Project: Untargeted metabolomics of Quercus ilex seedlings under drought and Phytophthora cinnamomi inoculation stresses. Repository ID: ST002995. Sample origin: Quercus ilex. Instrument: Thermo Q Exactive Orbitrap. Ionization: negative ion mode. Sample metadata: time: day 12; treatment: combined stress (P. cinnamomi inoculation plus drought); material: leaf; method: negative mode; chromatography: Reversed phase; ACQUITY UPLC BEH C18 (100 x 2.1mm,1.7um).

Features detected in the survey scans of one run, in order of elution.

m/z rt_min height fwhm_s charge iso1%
591.1583 7.38 5.9e5 4 - -
1021.3892 7.38 4.4e5 3 - -
167.1033 7.38 4.4e5 3 - -
405.2267 7.38 3.8e5 5 - -
627.1672 7.39 2.2e6 11 - -
535.2018 7.39 1.3e6 7 - -
91.4604 7.39 8.4e5 3 - -
508.2428 7.39 7.8e5 6 - -
567.3375 7.39 7.4e5 8 1 37
627.3005 7.39 7.0e5 2 - -
512.6775 7.39 6.8e5 6 - -
606.1239 7.39 6.4e5 7 - -
561.1278 7.39 4.7e5 4 - -
507.2477 7.41 2.9e6 6 1 33
445.2070 7.41 2.9e6 6 1 24
577.1608 7.41 1.2e6 6 1 30
598.2954 7.41 1.1e6 3 - -
475.2882 7.41 8.2e5 6 - -
481.1857 7.41 6.5e5 6 1 21
487.2530 7.41 3.8e5 6 - -
599.2131 7.42 1.6e6 4 1 39
527.2491 7.42 1.2e6 5 - -
543.1845 7.42 1.1e6 6 - -
733.3070 7.42 9.8e5 5 1 38
113.0242 7.42 9.3e5 206 - -
489.2343 7.42 8.9e5 5 1 22
461.2384 7.42 8.2e5 4 - -
335.1133 7.42 3.9e5 3 - -
627.1893 7.42 3.6e5 6 - -
535.2754 7.43 1.4e6 5 1 29
551.2133 7.43 1.0e6 4 1 26
415.1607 7.43 8.8e5 4 1 25
514.1708 7.43 7.9e5 3 - -
223.0973 7.43 7.5e5 4 - -
621.2161 7.43 6.1e5 4 - -
179.1076 7.43 4.7e5 6 - -
691.2961 7.43 3.7e5 4 - -
613.2861 7.45 7.4e5 3 - -
447.2574 7.45 5.1e5 9 - -
411.1657 7.45 4.0e5 7 - -
579.1743 7.46 3.3e6 4 1 31
293.0877 7.46 2.6e6 4 - -
407.3012 7.46 1.8e6 8 - -
333.1373 7.46 6.7e5 3 - -
149.0452 7.46 6.3e5 10 - -
595.1573 7.46 6.1e5 3 - -
311.0983 7.46 5.3e5 3 - -
275.0772 7.46 4.0e5 3 - -
549.2337 7.46 3.7e5 3 - -
545.2001 7.47 3.4e6 4 1 22
489.2681 7.47 2.0e6 5 - -
483.2002 7.47 1.8e6 5 1 28
575.2697 7.47 1.8e6 4 1 24
421.2804 7.47 1.5e6 5 - -
617.3171 7.47 1.5e6 6 1 40
629.2045 7.47 9.7e5 3 - -
481.1707 7.47 9.6e5 4 - -
565.1601 7.47 9.1e5 4 - -
507.2392 7.47 7.9e5 4 - -
613.1877 7.47 7.0e5 4 - -
643.2782 7.47 6.5e5 3 - -
569.3535 7.47 6.2e5 6 - -
628.1723 7.47 5.9e5 5 - -
375.2746 7.47 5.7e5 3 - -
199.1338 7.47 5.7e5 3 - -
503.2130 7.47 5.0e5 8 - -
441.2523 7.47 4.2e5 6 - -
496.2086 7.47 3.6e5 3 - -
159.1024 7.47 3.5e5 4 - -
581.2599 7.49 1.4e6 3 1 34
291.1212 7.49 1.3e6 4 - -
685.3793 7.49 9.0e5 4 1 48
255.1600 7.49 8.1e5 3 - -
367.1158 7.49 4.5e5 3 - -
207.1025 7.49 3.9e5 3 - -
459.1871 7.49 3.7e5 4 - -
359.1086 7.49 3.6e5 4 - -
445.2441 7.50 2.5e6 3 1 22
597.2913 7.50 2.4e6 5 1 35
551.2497 7.50 2.1e6 4 1 32
441.1375 7.50 2.0e6 3 - -
473.2729 7.50 1.9e6 4 1 24
509.2388 7.50 1.2e6 4 1 32
633.3486 7.50 1.2e6 3 - -
389.0802 7.50 9.6e5 3 - -
665.2789 7.50 7.8e5 5 - -
513.2314 7.50 7.7e5 5 - -
657.1820 7.50 6.9e5 4 1 32
491.2314 7.50 5.5e5 4 - -
165.0918 7.50 5.0e5 6 - -
593.2809 7.50 4.9e5 6 - -
457.0675 7.50 4.9e5 3 - -
327.1448 7.50 4.3e5 5 - -
112.4171 7.50 4.2e5 25 - -
623.2317 7.50 3.7e5 4 - -
655.3330 7.52 3.6e6 4 1 42
110.9757 7.52 3.4e6 9 - -
112.9817 7.52 2.6e6 24 - -
565.2492 7.52 2.5e6 4 1 32
305.0768 7.52 1.2e6 3 - -
283.0949 7.52 1.0e6 3 - -
537.2339 7.52 9.9e5 6 1 35
315.0760 7.52 7.4e5 3 - -
577.2283 7.52 6.3e5 3 - -
512.2138 7.52 5.3e5 3 - -
633.2365 7.52 4.8e5 4 - -
330.0405 7.52 4.7e5 3 - -
569.2806 7.52 4.4e5 3 - -
383.0634 7.52 4.3e5 3 - -
371.2435 7.52 4.3e5 3 - -
555.2439 7.52 3.7e5 4 - -
593.1296 7.53 1.0e6 4 1 37
373.2591 7.53 1.0e6 7 1 23
505.2078 7.53 7.0e5 4 - -
539.2126 7.53 6.3e5 7 1 38
343.1546 7.53 5.6e5 3 - -
723.3198 7.53 5.0e5 6 - -
553.2649 7.53 4.8e5 3 - -
547.1435 7.53 4.0e5 6 - -
228.1603 7.54 9.2e5 3 - -
569.2239 7.54 7.2e5 3 - -
443.1552 7.54 4.0e5 4 - -
379.2697 7.56 9.9e5 5 1 21
101.0243 7.56 8.7e5 338 - -
473.2024 7.56 7.3e5 3 - -
531.2439 7.56 4.4e5 6 - -
198.9362 7.56 3.5e5 56 - -
573.1950 7.57 8.6e5 4 1 33
511.1947 7.57 6.0e5 4 - -
645.2739 7.57 5.8e5 7 1 38
589.2109 7.58 3.2e6 4 1 26
577.2862 7.58 3.2e6 5 1 28
547.2392 7.58 1.7e6 3 1 25
611.3066 7.58 1.1e6 4 1 36
539.2705 7.58 4.0e5 3 - -
515.2106 7.58 4.0e5 3 - -
607.1690 7.58 3.9e5 4 - -
91.0036 7.60 4.0e6 44 - -
795.2865 7.60 1.3e6 7 1 54
749.1331 7.60 1.3e6 5 1 43
483.2232 7.60 9.6e5 3 1 31
406.2888 7.60 8.4e5 4 - -
569.2598 7.60 7.2e5 6 1 35
204.9704 7.60 5.4e5 30 - -
703.1275 7.60 5.3e5 4 - -
613.1921 7.61 3.7e6 5 1 35
225.1130 7.61 1.6e6 4 1 13
315.1812 7.61 1.2e6 3 - -
539.2491 7.61 6.6e5 7 1 36
505.2288 7.61 4.0e5 6 - -
681.1786 7.61 3.8e5 4 - -
482.2027 7.61 3.8e5 3 - -
561.2160 7.62 3.2e6 4 1 30
445.2441 7.62 1.4e6 5 - -
447.2227 7.62 1.2e6 5 - -
667.2215 7.62 1.1e6 3 - -
569.3537 7.62 5.9e5 5 1 27
479.2132 7.62 5.0e5 3 - -
553.2287 7.62 4.7e5 7 - -
579.1747 7.62 4.6e5 3 - -
685.3798 7.64 1.2e6 4 1 49
527.2492 7.64 1.0e6 4 1 29
643.2026 7.64 1.0e6 4 1 39
545.2002 7.64 7.6e5 14 - -
207.9310 7.64 6.0e5 56 - -
529.2653 7.64 5.0e5 7 1 34
483.2002 7.64 4.4e5 3 - -
687.3952 7.64 4.2e5 3 - -
617.3172 7.65 2.3e6 7 1 30
461.2028 7.65 1.9e6 4 1 26
289.1057 7.65 1.2e6 3 - -
619.3334 7.65 7.3e5 5 1 40
459.2235 7.65 6.8e5 8 1 27
223.1337 7.65 4.0e5 3 - -
110.9757 7.67 3.6e6 7 - -
343.0455 7.67 2.0e6 4 1 18
469.2286 7.67 1.4e6 4 1 24
299.0557 7.67 9.5e5 3 - -
567.2075 7.67 4.2e5 6 1 34
723.5015 7.67 3.9e5 4 2 104
235.9259 7.68 1.9e6 101 - -
597.2547 7.68 1.5e6 4 1 32
385.1501 7.68 1.1e6 3 - -
563.2702 7.68 6.5e5 4 1 26
629.2247 7.68 3.9e5 3 - -
443.1532 7.69 1.2e6 4 - -
575.2493 7.69 9.8e5 4 1 26
577.2109 7.69 8.5e5 4 - -
521.1292 7.69 6.4e5 4 1 27
507.2075 7.69 6.2e5 4 - -
509.1660 7.69 6.1e5 3 - -
537.2171 7.69 5.9e5 7 1 24
605.2597 7.69 4.5e5 5 - -
188.9515 7.69 3.7e5 5 - -
193.0903 7.69 3.5e5 3 - -
509.2232 7.71 3.7e6 7 1 25
637.2110 7.71 2.7e6 3 1 30
475.2888 7.71 6.9e5 5 - -
477.1765 7.71 6.2e5 3 - -
621.1943 7.71 5.7e5 5 - -
